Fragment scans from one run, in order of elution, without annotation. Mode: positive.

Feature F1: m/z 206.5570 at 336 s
204.0539 150
200.9347 69
198.0557 47
197.0440 85
197.0112 281
196.0515 128
195.0491 479
194.9655 41
186.0416 177
179.0005 170
177.0340 38
171.8740 45
160.9905 123
151.9849 46
150.9841 45
106.0389 81
105.0333 999
88.9459 39

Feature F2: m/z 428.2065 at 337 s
426.1589 122
359.1425 76
334.1018 49
313.2369 49
307.1895 84
276.1488 48
229.0754 48
196.0887 48
161.1312 60
158.1119 45
149.0591 315
133.0693 50
115.0940 126
114.0914 999
114.0710 46
113.0614 46
111.0798 49
100.0744 51

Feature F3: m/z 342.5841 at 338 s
327.2534 316
325.2471 144
283.0288 294
271.2337 120
265.0122 95
238.9958 132
220.9863 111
217.1950 116
194.9795 138
163.0759 999
161.1338 109
150.0619 118
149.0584 468
135.1183 116
125.0988 97
116.9730 92
106.0388 183
105.0339 925

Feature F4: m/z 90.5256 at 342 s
90.5261 912
88.0221 789
81.5192 999
79.0166 982

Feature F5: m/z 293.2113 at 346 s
293.2078 999
287.1281 210
277.1811 348
260.1201 210
259.1014 224
257.7749 268
248.2657 214
242.1760 224
238.1551 224
207.0998 214
200.1042 326
158.0495 217
152.1165 235
151.1107 869
151.0794 221
147.1223 271
119.0876 250
95.0575 228

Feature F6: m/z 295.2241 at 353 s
295.2272 999
287.6853 186
279.2340 200
274.1504 152
263.1914 200
261.2243 179
255.2338 255
241.2024 207
233.2652 165
205.1645 145
180.1213 142
169.1547 145
157.0959 142
150.0962 142
135.0851 170
133.0992 152
107.0860 260
95.0610 165

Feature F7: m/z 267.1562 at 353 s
267.1594 999
258.1518 309
251.1972 386
249.2189 382
233.1863 330
233.1225 309
223.2053 326
205.1902 270
195.0322 261
193.1266 377
180.1240 270
167.1398 261
149.1283 249
137.1332 373
133.1062 296
109.1064 300
98.9835 424
85.0995 253

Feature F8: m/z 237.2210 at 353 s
237.2227 918
222.9928 195
221.1913 213
220.2107 338
219.2109 353
214.0993 224
201.0983 330
175.0267 195
163.1537 330
163.0753 999
145.0677 231
140.0425 264
135.1244 235
135.0435 213
117.0912 338
105.0337 511
95.0877 279
83.0885 242

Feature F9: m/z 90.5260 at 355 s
90.5223 624
88.0217 666
87.0028 177
80.3495 468
79.0171 999

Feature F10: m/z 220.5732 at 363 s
218.0729 168
215.0257 266
214.1257 79
212.1085 79
210.1181 81
210.0658 73
209.2343 78
209.0646 679
206.1056 69
200.0528 95
197.0135 445
191.0519 85
191.0107 103
179.0005 457
160.9899 384
133.1053 73
106.0361 153
105.0338 999

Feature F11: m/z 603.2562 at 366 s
601.3720 42
601.3540 45
413.2710 43
366.1427 330
365.1348 999
337.6546 39
337.2359 41
337.1130 39
321.2222 56
293.2071 53
263.1170 45
262.1133 79
261.1098 622
232.1249 38
227.1267 40
225.1632 38
134.0910 39
121.1019 39

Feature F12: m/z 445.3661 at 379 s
445.3712 566
427.3488 405
426.2990 461
419.3463 500
403.3190 433
299.2686 427
255.1801 433
234.0251 422
209.1182 444
169.0906 383
165.0873 383
163.0742 999
161.1326 594
153.0974 439
145.1003 394
143.0667 455
109.1014 516
105.0305 560

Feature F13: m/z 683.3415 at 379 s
681.3874 241
512.7418 280
511.2617 296
503.7716 234
503.2678 285
496.7649 208
482.3802 249
431.2339 205
366.1399 506
365.1364 254
343.2196 226
339.3371 275
331.2193 208
301.1061 231
275.1456 202
163.0760 999
145.0504 371
85.0317 213

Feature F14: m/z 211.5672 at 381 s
210.0661 226
209.0644 471
204.0782 280
197.0141 226
195.1232 276
185.0078 203
181.2010 191
180.0120 203
179.0013 306
169.1327 226
163.9831 234
163.0790 268
161.9893 199
160.9919 333
157.0513 195
149.0602 750
106.0362 234
105.0338 999

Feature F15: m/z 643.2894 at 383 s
641.4808 43
641.4253 44
626.4537 39
625.4475 45
483.4730 35
471.3417 40
469.7363 32
443.3660 31
367.1458 60
366.1412 276
365.1364 999
303.1164 46
267.1643 33
243.0977 34
225.1628 29
203.1365 33
164.0837 41
163.0762 124

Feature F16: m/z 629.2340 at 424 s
629.2349 999
508.2064 29
507.1968 68
429.3741 31
428.3640 35
427.3536 38
413.3725 37
410.1261 38
409.1245 135
400.3687 48
399.2973 31
391.2692 28
262.1111 27
261.1128 240
221.1558 27
207.1284 28
163.0767 28
137.1285 35

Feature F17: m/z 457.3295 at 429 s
457.3322 999
455.3434 317
441.3112 220
440.3665 217
439.3251 283
437.3694 352
411.3210 229
289.1788 220
285.2478 305
275.2729 302
217.1630 223
172.0748 226
161.1337 239
159.1185 223
137.0564 333
135.1155 386
135.0434 358
113.0688 242

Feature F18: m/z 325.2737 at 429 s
316.1820 358
307.2631 999
302.6762 395
289.2473 382
281.2703 358
257.1719 370
209.1909 413
187.1502 438
179.1407 432
167.1441 617
149.1307 364
123.0470 389
111.1154 364
109.0990 351
96.0853 419
95.0832 407
94.0769 432
93.0691 419

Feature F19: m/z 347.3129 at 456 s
347.3133 999
331.3079 338
328.3379 354
327.3268 306
324.2939 387
311.2956 333
301.2875 730
252.1811 295
179.1420 634
173.0908 290
165.0821 376
151.0972 650
136.1223 290
133.0852 451
113.1344 290
107.0859 532
97.1034 338
89.0629 725

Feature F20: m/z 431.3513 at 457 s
431.3469 999
429.2987 504
412.3524 467
411.3619 691
395.3280 373
393.3493 863
385.3455 383
275.2786 443
243.2166 341
233.1528 486
187.1475 345
163.1459 621
126.1026 369
121.1008 761
111.1196 570
107.0827 430
95.0843 654
81.0729 341

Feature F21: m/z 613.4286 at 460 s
613.4272 999
610.9388 37
610.4426 40
491.9414 37
427.3543 35
425.3358 35
421.3283 38
383.2678 35
375.2839 42
366.1313 35
365.1289 55
230.1328 35
176.1567 35
175.1317 38
157.1010 35
152.1124 35
151.1160 37
129.1256 46

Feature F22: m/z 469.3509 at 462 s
469.3493 999
467.3352 203
467.2694 121
459.0409 162
454.3291 148
450.3940 148
450.3549 153
313.2785 219
299.2158 162
198.0899 124
159.1210 213
157.0823 137
149.1339 197
139.0754 217
133.1027 201
121.0993 139
109.1014 235
97.1040 114

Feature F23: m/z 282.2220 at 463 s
282.2224 999
272.1660 48
253.2561 39
219.1295 50
211.1742 52
211.1342 71
210.1249 140
199.2083 43
180.1402 42
176.0832 37
170.0960 39
168.0872 54
156.8447 43
153.0975 37
134.0953 53
97.0977 48
95.0844 37
85.1032 53

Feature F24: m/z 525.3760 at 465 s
525.3774 999
523.3660 44
522.3488 31
508.3997 35
486.3542 37
485.3593 141
484.3138 49
483.3022 37
482.3227 30
481.3286 33
305.1964 31
234.1559 29
204.1152 37
195.1046 39
165.0925 40
149.1357 34
117.0913 29
101.0614 30

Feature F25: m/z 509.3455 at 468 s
509.3452 999
507.3307 190
507.1035 50
498.9345 47
495.3394 47
493.3430 45
471.3515 48
467.3515 45
365.2111 44
337.2350 50
265.1435 43
239.2366 76
219.2090 43
215.1189 57
211.1066 50
197.0796 93
163.0679 43
149.0581 49

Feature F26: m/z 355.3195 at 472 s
353.3503 999
339.3490 445
335.2909 417
331.3015 460
314.2978 510
309.3127 546
262.2339 410
243.1667 410
225.1830 417
223.1499 510
199.1124 438
171.1396 438
127.1137 410
119.0483 410
101.0412 395
98.0598 424
97.1008 553
95.0815 438

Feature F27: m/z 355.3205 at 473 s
355.3255 999
332.3051 410
331.3002 441
319.3033 410
311.2096 338
285.0103 265
277.2598 257
249.2186 257
241.2206 324
213.1952 329
211.2055 288
189.1590 270
179.1831 288
139.1460 257
127.0935 297
111.1156 275
97.1229 257
95.0817 275

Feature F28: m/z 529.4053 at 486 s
529.4091 999
527.7985 79
527.3936 78
527.3791 141
516.2921 84
515.3765 104
497.3787 238
473.3886 95
449.3540 80
358.2434 126
334.1644 90
327.2926 121
313.2690 99
249.1849 78
245.1029 78
239.1358 88
190.1709 78
163.1011 88

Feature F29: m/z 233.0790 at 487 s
233.0826 999
228.7634 236
199.8687 185
197.1264 230
190.1327 213
180.0952 331
175.0824 241
175.0587 281
173.1018 438
172.0941 584
161.1242 185
141.1722 270
130.0883 292
87.0420 247

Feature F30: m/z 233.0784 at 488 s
233.0789 999
213.7975 166
209.0650 249
175.0561 158
172.0963 656
172.0467 204
162.1099 166
158.0775 151
107.0583 249
103.0319 94

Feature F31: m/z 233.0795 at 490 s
233.0797 999
214.0327 144
212.1375 201
200.1552 189
196.0807 19
190.1078 155
185.0621 132
175.0901 197
173.0996 216
172.1351 159
172.0929 818
158.0822 212
131.0921 265
111.0674 170
88.0464 223

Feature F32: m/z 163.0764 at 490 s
163.0780 925
145.0703 368
105.0343 999

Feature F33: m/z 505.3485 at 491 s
505.3494 999
503.3727 103
468.8396 72
465.3238 71
462.3275 65
461.3242 105
379.2814 65
339.3008 76
332.0376 68
227.1748 66
204.1379 70
201.1407 66
199.1325 72
185.1025 83
165.0950 84
159.1187 65
109.1023 71
82.9889 68

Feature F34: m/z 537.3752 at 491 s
537.3775 999
535.3560 284
521.4285 102
505.3498 102
496.3288 115
495.3538 107
476.2777 143
337.1071 120
336.2242 115
261.1121 196
253.1104 111
219.1383 111
211.1019 103
203.1052 120
181.0486 120
167.0705 109
143.0728 119
105.0760 102

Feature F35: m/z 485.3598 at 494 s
483.3624 889
467.3678 458
466.3917 696
465.3608 483
453.3662 664
443.3423 412
339.3224 587
321.3165 554
313.2699 522
307.2939 458
214.1478 451
209.1169 999
185.1337 445
173.9786 541
167.1294 419
159.1260 438
92.0610 400
81.0720 451

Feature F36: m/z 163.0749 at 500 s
146.1135 854
136.0804 999
117.9835 745
106.0359 854
105.0819 236
105.0318 908
89.0734 490

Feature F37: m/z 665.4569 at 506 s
665.4587 999
663.4556 400
633.4231 70
607.3734 63
605.9317 53
599.4190 77
505.3529 118
497.2687 55
483.3571 80
411.2404 58
409.2113 125
383.1413 62
351.1717 54
227.1327 62
211.0951 163
187.1530 64
163.0779 60
151.1503 62

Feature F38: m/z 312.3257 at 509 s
312.3267 999
267.1544 78
255.2295 74
254.1268 97
243.1331 92
236.1774 85
185.1539 74
149.0635 94
141.1648 92
139.1359 92
125.0956 77
121.0987 71
111.1176 91
111.0841 90
109.1023 94
88.0762 69
86.1039 79
79.0662 82

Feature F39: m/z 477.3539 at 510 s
477.3548 999
475.3047 43
461.3678 40
442.4655 37
441.2912 38
439.3179 32
401.3618 40
365.1366 51
311.3011 33
261.1118 33
254.1360 34
250.1519 37
245.0961 47
225.1116 34
163.0981 42
121.0089 34
105.0310 44
80.9512 47

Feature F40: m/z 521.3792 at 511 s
521.3821 999
519.4405 112
519.3696 618
518.3280 100
505.4207 100
483.4065 134
431.3739 112
403.3100 108
391.3202 132
341.3140 110
281.1418 136
265.1351 112
238.9811 104
217.1405 130
204.9196 98
177.0887 106
139.1521 110
91.0584 106

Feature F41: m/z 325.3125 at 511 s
323.2456 469
308.2986 430
302.1299 484
212.2376 515
211.2490 492
210.1956 438
185.1483 530
183.2110 730
171.1362 999
167.1037 446
139.1141 469
137.9563 476
137.0936 492
127.1488 592
113.1365 638
109.1001 461
98.0658 423
97.0671 577

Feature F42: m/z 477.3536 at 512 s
477.3550 999
475.4099 37
475.3630 39
457.3668 32
440.3730 36
438.2644 34
427.2751 32
381.7672 35
367.2129 39
355.3210 32
341.2150 37
315.2389 42
281.1470 30
272.1526 36
261.1162 41
249.0808 31
179.1035 37
86.0946 32

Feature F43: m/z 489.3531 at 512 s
489.3531 999
487.3646 216
487.3261 123
486.3706 72
474.2835 100
470.4014 77
452.3145 80
235.1294 301
234.1436 70
234.1202 115
233.1153 554
213.1492 81
195.1337 135
185.1538 74
178.1309 77
143.1107 92
135.1197 99
93.0039 86

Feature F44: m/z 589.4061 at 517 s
589.4074 999
587.5445 45
587.4071 120
551.4286 47
410.4142 43
409.1987 43
333.2122 47
333.1698 93
287.2874 43
283.2009 43
275.1451 43
271.1760 47
243.1814 45
221.1617 52
199.1519 44
165.1383 51
98.9083 44
87.0436 42

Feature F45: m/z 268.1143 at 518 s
268.1150 999
221.8127 184
211.0758 135
187.1196 140
186.1120 665
185.0834 140
185.0347 145
181.1046 131
173.0977 157
172.0938 227
167.1093 152
151.1528 148
147.1199 160
123.0845 155
101.0585 276
95.0862 131
87.0399 121
85.1031 143

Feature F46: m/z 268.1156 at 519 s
268.1158 999
241.1810 297
240.1262 90
226.2469 95
226.1094 172
223.1267 112
209.1854 233
209.1193 185
208.0970 202
200.0932 99
187.1180 228
186.1142 947
173.0989 220
172.1001 353
101.0579 224
99.1300 198
98.9836 138
81.0712 237

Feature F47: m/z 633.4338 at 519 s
633.4351 999
631.4468 380
631.4280 148
631.4169 381
607.5829 99
577.3109 96
521.3683 101
478.3498 99
477.3486 185
427.3618 131
413.4027 104
409.3487 130
395.3557 124
381.3572 153
293.1727 105
269.2057 99
195.0988 93
171.1029 153

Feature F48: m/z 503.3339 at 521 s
503.3358 999
501.3564 154
480.3215 70
463.4140 99
461.2509 66
459.3143 64
437.2456 69
411.3657 64
337.0888 69
298.7702 122
282.1983 69
268.1106 81
261.1114 103
209.1623 88
190.1214 80
186.1102 67
153.1319 67
135.1152 73

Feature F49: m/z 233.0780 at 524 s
233.0762 999
231.1201 112
216.1315 109
216.0614 32
215.1331 122
176.1093 164
175.1028 90
174.0809 26
173.1013 206
172.0961 135
130.0830 116
88.0761 64
87.0425 427
86.0927 167

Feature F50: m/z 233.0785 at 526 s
233.0779 999
224.9029 27
216.1025 259
207.1256 184
191.1286 232
190.0993 313
175.0845 200
174.0732 232
172.0959 799
164.1027 281
160.1007 270
130.0764 211
127.1609 211
119.0854 76
115.0713 275
87.0440 767

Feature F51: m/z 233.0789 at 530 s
233.0779 999
217.0828 161
216.0909 147
191.1342 116
191.0957 172
190.1049 28
186.1074 158
185.8905 151
177.0924 207
174.0995 109
174.0785 175
173.0944 147
172.0972 365
162.0994 133
158.0796 165
152.1028 77
87.0424 193

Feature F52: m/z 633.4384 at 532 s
633.4366 999
631.5164 110
631.4155 439
630.9336 93
613.4245 90
529.3239 93
427.3614 112
425.3949 93
412.3620 90
402.2466 92
349.1544 173
321.1402 110
291.0266 90
211.1624 110
211.0925 154
209.0797 160
195.1044 102
163.0753 89

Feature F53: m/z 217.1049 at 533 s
217.1063 999
214.1344 206
202.0611 196
199.1466 307
189.1057 254
187.1342 233
172.0829 243
158.0804 693
147.9968 180
145.0822 312
144.1068 285
141.0916 270
80.9477 375

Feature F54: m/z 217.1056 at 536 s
217.1060 999
187.0961 128
176.0885 145
172.1220 104
170.9658 138
164.0825 131
161.0810 90
158.0828 463
134.0773 169
121.0944 59
106.9244 62
89.0623 145
87.0419 176

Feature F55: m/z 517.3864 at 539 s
517.3890 999
515.3839 156
515.3693 105
515.2451 56
504.3012 72
379.1585 66
337.1052 59
263.1664 52
235.1364 69
234.1181 107
233.1155 643
227.0765 51
193.1245 63
186.1160 51
175.0825 53
165.9626 51
129.1035 101
90.9753 75

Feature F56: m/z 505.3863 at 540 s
505.3869 999
503.3621 66
502.4221 86
461.3541 45
409.2320 51
365.1431 43
302.2310 48
290.7019 51
261.1126 95
221.1239 47
203.1056 53
185.0352 46
160.1187 50
158.9635 45
112.1261 52
101.0996 60
101.0596 55
99.1123 42

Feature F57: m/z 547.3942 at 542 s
547.3971 999
545.3974 306
545.3784 364
544.4134 154
512.3321 175
477.3712 154
337.1042 250
329.2752 154
290.1420 146
289.1539 138
287.2099 146
257.2389 186
249.2220 151
213.1054 199
212.0763 138
186.1247 167
166.1080 144
81.0281 133

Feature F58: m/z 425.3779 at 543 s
409.3751 517
405.3535 474
353.3406 525
324.8988 534
267.2612 525
233.1950 629
220.2133 474
205.1926 491
189.1639 543
177.1581 508
166.1668 500
163.1461 482
129.1436 698
119.0844 999
97.0621 465
95.0861 491
93.9958 577
75.0262 517

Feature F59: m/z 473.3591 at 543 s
473.3560 999
471.3541 172
471.3135 223
461.2711 182
429.3800 246
359.3078 154
327.3330 172
281.2032 154
261.1069 215
218.1940 141
173.1324 149
171.1409 141
161.1184 161
158.9669 156
153.0897 161
131.0826 138
107.0825 149
89.0733 146

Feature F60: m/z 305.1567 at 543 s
305.1571 999
287.1455 165
263.1361 203
249.1495 121
248.1713 85
247.1263 186
235.0903 102
231.1834 90
229.1263 102
221.9249 99
219.1466 97
216.1051 133
207.1396 135
203.1472 92
203.1047 94
173.9889 111
152.1024 121
143.0296 114

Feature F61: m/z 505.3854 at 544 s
505.3859 999
503.3681 284
503.3398 194
485.4195 146
466.2383 130
426.3796 133
365.1379 217
315.2212 169
277.1509 138
268.1190 179
265.1367 220
258.1901 192
223.1680 158
221.1529 169
165.1281 133
165.0847 128
115.1118 143
107.0642 151

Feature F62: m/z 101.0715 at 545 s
101.0725 999
78.5754 22

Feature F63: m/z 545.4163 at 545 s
545.4186 999
543.2234 107
448.4071 105
365.1344 97
339.2125 100
323.1026 105
319.2260 110
316.2809 97
302.8387 114
263.1244 97
262.1508 202
261.1463 817
260.8419 119
233.0776 117
195.1015 110
177.0921 97
147.0813 112
93.0748 133

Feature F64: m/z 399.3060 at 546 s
399.3101 999
397.3131 195
357.2797 130
355.2195 133
354.2085 127
352.7993 160
340.1909 112
321.1471 136
315.9592 139
303.3059 139
300.1563 118
279.1635 157
255.1036 145
254.1011 236
242.0181 139
217.1734 133
172.1008 174
137.1378 201

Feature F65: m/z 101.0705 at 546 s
101.0699 999
82.9399 316

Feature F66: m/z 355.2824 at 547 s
355.2847 999
353.3555 377
353.1578 145
352.1945 142
337.2885 133
311.1291 130
309.2977 163
296.0883 121
283.1372 121
273.2193 121
268.2144 169
250.2524 145
228.2275 157
218.0826 124
201.1545 163
165.0948 157
157.0810 154
101.9145 184

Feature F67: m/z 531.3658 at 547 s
531.3665 999
529.4082 120
529.3054 73
507.4876 67
470.1700 79
463.3233 62
299.2269 62
284.2657 75
283.1171 59
274.1501 62
255.1004 62
254.1042 63
215.0718 64
202.0974 97
175.1121 61
150.0888 65
140.0424 68
84.0645 67

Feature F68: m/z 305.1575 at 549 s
305.1588 999
301.0457 126
293.9542 140
281.0369 196
263.8820 140
263.1075 154
262.1344 154
245.1459 140
239.0641 129
222.0763 140
192.1276 140
191.1203 157
177.1001 147
167.0678 157
165.1638 119
160.0805 192
145.0293 154
91.0489 126

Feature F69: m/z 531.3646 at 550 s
531.3652 999
488.3673 112
420.3821 127
397.2219 102
397.1823 95
392.4181 117
387.1700 98
366.1389 106
321.2361 95
297.2801 100
288.2012 115
233.1132 127
231.1019 140
226.9528 231
223.1233 95
185.1482 100
173.1326 91
110.0699 104

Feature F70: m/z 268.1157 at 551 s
268.1175 999
266.2776 52
250.1489 59
249.1470 67
227.0999 59
226.2468 73
225.0700 82
223.1473 50
199.1212 85
187.1153 122
186.1130 892
185.0943 70
174.1021 117
173.0973 61
172.0954 396
137.1310 61
101.0594 165
98.9815 65

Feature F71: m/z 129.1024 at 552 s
129.1002 999
85.0793 261
85.0390 217

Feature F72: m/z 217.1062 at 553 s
217.1050 999
202.0640 158
190.0969 173
185.0702 125
177.1058 187
173.0885 162
165.1284 88
162.1046 165
161.1139 173
160.0456 191
159.0837 169
158.0697 235
152.1299 173
136.0808 136
80.9477 198
78.0196 132

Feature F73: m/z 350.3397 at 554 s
350.3409 999
323.8899 145
321.3167 165
318.3818 139
282.1317 171
266.2454 156
250.1523 191
231.2354 159
225.1985 168
224.2090 151
208.9325 142
170.1401 159
137.0589 151
135.1199 142
111.1198 165
109.1023 153
95.0844 162
89.0605 156

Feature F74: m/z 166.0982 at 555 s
166.0967 999
149.0765 41
126.0782 98
125.0819 192
125.0445 63
124.0865 412
123.0935 54
109.0795 74

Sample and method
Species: Homo sapiens
Mass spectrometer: maXis (Bruker Daltonics maXis series)
Preparation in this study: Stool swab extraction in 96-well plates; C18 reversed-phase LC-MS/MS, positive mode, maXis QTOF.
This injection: material: human stool
Study: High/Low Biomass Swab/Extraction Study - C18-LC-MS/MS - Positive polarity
